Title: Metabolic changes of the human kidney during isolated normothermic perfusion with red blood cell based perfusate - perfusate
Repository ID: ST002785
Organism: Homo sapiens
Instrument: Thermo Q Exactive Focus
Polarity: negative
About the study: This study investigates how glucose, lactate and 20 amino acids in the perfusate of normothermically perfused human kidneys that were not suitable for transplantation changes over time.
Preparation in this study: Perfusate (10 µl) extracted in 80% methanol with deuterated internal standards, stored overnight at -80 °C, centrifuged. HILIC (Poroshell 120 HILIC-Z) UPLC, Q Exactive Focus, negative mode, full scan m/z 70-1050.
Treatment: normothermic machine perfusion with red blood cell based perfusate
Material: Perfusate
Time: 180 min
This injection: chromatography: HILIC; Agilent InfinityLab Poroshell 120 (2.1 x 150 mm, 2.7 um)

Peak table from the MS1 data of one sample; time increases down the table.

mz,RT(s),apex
287.081,546,9.7e4
155.874,546,5.6e4
96.986,546,5.2e4
154.965,546,1.7e5
119.070,547,3.6e4
125.900,548,4.1e4
233.021,548,4.4e4
244.031,548,4.3e4
98.967,550,7.0e4
125.900,550,3.6e4
119.069,552,3.7e4
140.986,553,9.3e4
292.115,553,7.6e4
119.000,553,3.7e4
96.986,555,6.1e4
140.986,556,8.5e4
119.000,557,4.0e4
119.069,559,3.7e4
140.986,560,9.4e4
185.056,560,6.2e4
119.001,560,2.8e4
209.041,564,2.8e4
833.883,565,4.6e4
119.070,565,3.6e4
105.019,566,1.3e5
140.986,567,9.6e4
153.992,567,4.8e4
489.134,567,4.4e4
125.900,567,2.9e4
284.051,567,2.9e4
202.048,568,8.9e4
218.103,568,4.3e4
238.025,569,4.0e4
403.157,569,3.9e4
383.122,569,8.6e4
182.070,569,2.8e4
265.044,569,2.8e5
467.152,569,1.7e5
198.074,569,1.1e5
360.129,569,4.6e4
283.078,569,3.6e4
262.069,570,2.0e5
212.060,570,4.7e4
163.040,570,4.1e4
229.119,570,2.5e5
131.037,570,1.1e5
276.054,570,8.4e4
225.051,570,3.6e4
148.970,570,3.0e4
140.986,570,9.2e4
208.985,572,1.3e5
105.019,572,1.5e5
180.030,575,3.2e4
230.122,576,3.1e4
187.097,577,2.8e5
119.000,577,4.1e4
140.971,577,2.9e4
332.083,577,2.3e5
225.015,578,4.4e4
140.986,579,9.1e4
210.044,580,5.1e4
91.003,581,5.2e4
196.059,582,1.3e5
199.033,582,3.9e4
401.141,582,3.4e4
154.048,582,3.2e4
119.070,582,3.4e4
135.030,583,4.7e4
140.986,584,8.7e4
105.019,585,1.9e5
142.975,585,3.1e4
135.029,586,5.9e4
171.077,586,3.0e4
130.957,587,3.2e4
346.992,589,2.3e5
213.012,589,5.9e4
157.976,589,4.9e4
119.070,589,3.7e4
141.063,589,2.9e4
105.019,589,2.0e5
158.989,589,3.5e4
347.996,590,2.8e4
105.019,591,2.0e5
101.981,591,5.3e4
173.957,591,4.9e4
428.102,591,1.4e5
176.983,591,7.4e4
116.035,591,7.0e4
154.947,591,5.4e4
119.069,591,4.4e4
332.047,591,3.9e4
141.061,591,3.4e4
254.961,591,2.9e4
143.991,592,4.4e4
140.971,592,3.5e4
222.968,592,3.2e4
208.934,593,3.5e4
135.030,594,1.2e5
96.986,595,5.0e4
119.001,595,3.9e4
143.021,596,1.1e5
223.020,596,1.5e5
224.096,596,7.4e4
232.979,596,8.1e4
180.077,596,2.9e4
368.081,597,1.8e5
96.986,597,4.5e4
450.084,597,5.4e4
105.019,598,2.2e5
220.971,598,7.7e4
120.012,599,7.0e4
144.975,600,3.6e4
189.996,600,2.9e4
145.098,601,1.3e5
102.056,601,7.2e4
125.900,601,3.4e4
181.009,602,8.1e4
105.019,602,2.2e5
187.072,603,1.2e5
119.069,604,4.6e4
135.030,604,1.7e5
392.042,605,3.2e4
235.973,605,2.1e5
217.003,605,9.7e4
201.025,606,8.6e4
119.001,606,4.3e4
122.032,606,2.9e4
140.986,607,5.0e4
124.025,607,3.1e4
125.900,607,2.9e4
122.032,607,3.4e4
135.030,608,1.9e5
236.971,609,1.2e5
119.000,611,5.0e4
239.077,612,2.0e5
171.066,612,1.9e5
187.097,613,9.9e4
125.900,613,3.1e4
308.060,613,5.5e4
122.032,613,3.4e4
135.030,614,1.9e5
123.988,616,7.1e4
119.070,616,5.0e4
248.989,619,3.3e4
105.019,619,2.3e5
135.030,619,2.2e5
143.071,619,8.2e4
122.032,619,3.8e4
154.965,621,1.9e5
158.045,621,1.4e5
370.060,621,8.7e4
249.986,621,3.3e4
125.900,621,3.6e4
149.045,622,5.4e4
122.032,622,4.6e4
158.046,623,1.6e5
157.050,624,1.6e5
184.994,624,4.6e4
132.030,624,3.7e4
177.076,624,3.8e4
130.051,624,8.4e4
144.030,624,6.1e4
157.970,624,4.4e4
135.030,625,2.6e5
132.923,625,8.1e4
364.019,625,5.0e4
116.921,625,4.8e4
160.081,625,4.1e4
127.076,625,3.0e4
184.028,625,1.2e5
187.965,625,1.1e5
244.055,625,5.1e4
122.032,625,4.8e4
96.986,625,4.4e4
100.933,625,2.9e4
298.114,626,8.6e4
304.078,626,7.3e4
119.069,626,4.7e4
201.113,626,4.4e4
172.061,626,3.4e4
135.030,626,2.5e5
375.126,626,1.6e5
72.993,626,3.2e4
181.014,626,3.1e4
145.050,627,3.9e4
128.033,627,3.4e4
370.077,627,5.7e4
264.001,627,3.2e4
172.098,628,2.9e4
304.052,629,2.1e5
405.136,629,6.8e4
119.000,629,4.4e4
194.038,629,4.1e4
202.033,629,3.9e4
200.054,630,1.2e5
217.976,630,4.6e4
125.900,630,3.3e4
259.091,630,1.6e5
214.039,630,7.9e4
96.986,630,4.2e4
